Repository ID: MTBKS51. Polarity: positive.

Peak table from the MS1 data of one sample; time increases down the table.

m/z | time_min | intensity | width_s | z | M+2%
186.962 | 0.14 | 5.0e1 | 4 | - | -
186.965 | 0.20 | 4.9e1 | 3 | - | -
145.936 | 0.22 | 4.2e1 | 12 | - | -
143.963 | 0.24 | 4.0e1 | 13 | - | -
186.963 | 0.33 | 4.1e1 | 10 | - | -
117.940 | 0.35 | 3.9e1 | 34 | - | -
102.017 | 0.40 | 4.2e1 | 17 | - | -
118.948 | 0.43 | 4.4e1 | 13 | - | -
186.966 | 0.46 | 4.4e1 | 5 | - | -
158.009 | 0.57 | 6.0e1 | 11 | - | -
112.117 | 0.67 | 6.6e1 | 5 | - | -
129.144 | 0.69 | 9.4e1 | 5 | - | -
147.175 | 0.70 | 4.6e1 | 2 | - | -
544.871 | 0.71 | 1.0e2 | 3 | - | -
100.029 | 0.71 | 7.3e1 | 5 | - | -
201.980 | 0.72 | 1.7e2 | 4 | - | -
383.935 | 0.72 | 1.5e2 | 4 | - | -
183.971 | 0.72 | 1.5e2 | 4 | - | -
184.968 | 0.72 | 1.5e2 | 5 | - | -
344.880 | 0.72 | 1.5e2 | 4 | - | -
410.929 | 0.72 | 1.4e2 | 4 | - | -
413.881 | 0.72 | 1.2e2 | 4 | - | -
415.882 | 0.72 | 1.1e2 | 3 | - | -
786.807 | 0.72 | 1.0e2 | 3 | - | -
416.883 | 0.72 | 1.0e2 | 3 | - | -
284.932 | 0.72 | 9.6e1 | 4 | - | -
560.859 | 0.72 | 9.1e1 | 3 | - | -
110.269 | 0.72 | 8.5e1 | 4 | - | -
263.941 | 0.72 | 8.4e1 | 3 | - | -
411.925 | 0.72 | 8.2e1 | 3 | - | -
412.928 | 0.72 | 7.9e1 | 3 | - | -
123.047 | 0.72 | 7.0e1 | 4 | - | -
898.784 | 0.72 | 6.3e1 | 3 | - | -
784.816 | 0.72 | 6.3e1 | 3 | - | -
801.791 | 0.72 | 6.3e1 | 3 | - | -
770.831 | 0.72 | 6.3e1 | 3 | - | -
515.877 | 0.72 | 6.0e1 | 3 | - | -
133.004 | 0.72 | 6.0e1 | 4 | - | -
596.824 | 0.72 | 5.8e1 | 4 | - | -
629.844 | 0.72 | 5.8e1 | 3 | - | -
482.844 | 0.72 | 5.7e1 | 3 | - | -
768.809 | 0.72 | 5.6e1 | 4 | - | -
714.818 | 0.72 | 5.0e1 | 4 | - | -
744.805 | 0.72 | 4.9e1 | 3 | - | -
681.815 | 0.72 | 4.8e1 | 3 | - | -
916.766 | 0.72 | 4.8e1 | 3 | - | -
915.772 | 0.72 | 4.6e1 | 3 | - | -
115.996 | 0.72 | 4.3e1 | 3 | - | -
683.821 | 0.72 | 4.2e1 | 3 | - | -
541.880 | 0.73 | 1.5e2 | 4 | - | -
658.846 | 0.73 | 1.5e2 | 4 | - | -
399.911 | 0.73 | 1.5e2 | 4 | - | -
588.817 | 0.73 | 1.4e2 | 3 | - | -
268.955 | 0.73 | 1.3e2 | 3 | - | -
528.872 | 0.73 | 1.3e2 | 4 | - | -
466.879 | 0.73 | 9.0e1 | 4 | - | -
110.318 | 0.73 | 8.2e1 | 3 | - | -
474.838 | 0.73 | 8.0e1 | 3 | - | -
526.901 | 0.73 | 8.0e1 | 3 | - | -
524.903 | 0.73 | 7.9e1 | 3 | - | -
900.793 | 0.73 | 7.8e1 | 3 | 1 | 69
529.873 | 0.73 | 7.5e1 | 3 | - | -
525.899 | 0.73 | 7.3e1 | 4 | - | -
628.873 | 0.73 | 6.9e1 | 4 | - | -
514.890 | 0.73 | 6.2e1 | 3 | - | -
269.958 | 0.73 | 5.8e1 | 3 | - | -
467.878 | 0.73 | 5.5e1 | 3 | - | -
788.799 | 0.73 | 5.3e1 | 3 | - | -
769.818 | 0.73 | 5.2e1 | 3 | - | -
757.810 | 0.73 | 5.0e1 | 3 | - | -
679.824 | 0.73 | 5.0e1 | 3 | - | -
356.930 | 0.73 | 4.7e1 | 3 | - | -
676.824 | 0.73 | 4.6e1 | 3 | - | -
576.829 | 0.73 | 4.5e1 | 4 | - | -
817.769 | 0.73 | 3.8e1 | 4 | - | -
804.785 | 0.73 | 3.8e1 | 3 | - | -
661.825 | 0.73 | 3.8e1 | 3 | - | -
745.800 | 0.73 | 3.8e1 | 3 | - | -
156.023 | 0.73 | 3.8e1 | 4 | - | -
218.994 | 0.73 | 3.8e1 | 3 | - | -
460.856 | 0.74 | 8.5e1 | 4 | - | -
238.893 | 0.74 | 8.4e1 | 3 | - | -
802.785 | 0.74 | 6.7e1 | 4 | - | -
105.009 | 0.74 | 6.6e1 | 5 | - | -
630.842 | 0.74 | 6.3e1 | 3 | - | -
690.810 | 0.74 | 5.3e1 | 3 | - | -
611.882 | 0.74 | 4.5e1 | 4 | - | -
300.911 | 0.74 | 4.3e1 | 3 | - | -
722.812 | 0.74 | 4.2e1 | 3 | - | -
459.856 | 0.74 | 8.7e1 | 4 | - | -
132.139 | 0.75 | 6.2e1 | 3 | - | -
294.852 | 0.79 | 1.5e2 | 2 | - | -
882.575 | 0.79 | 1.4e2 | 2 | - | -
586.880 | 0.79 | 1.6e2 | 2 | - | -
196.056 | 0.81 | 1.4e2 | 2 | - | -
186.043 | 0.83 | 1.7e2 | 2 | - | -
101.074 | 0.84 | 1.5e2 | 2 | - | -
139.921 | 0.84 | 1.1e2 | 2 | - | -
147.375 | 0.84 | 9.2e1 | 2 | - | -
467.037 | 0.84 | 6.3e1 | 2 | - | -
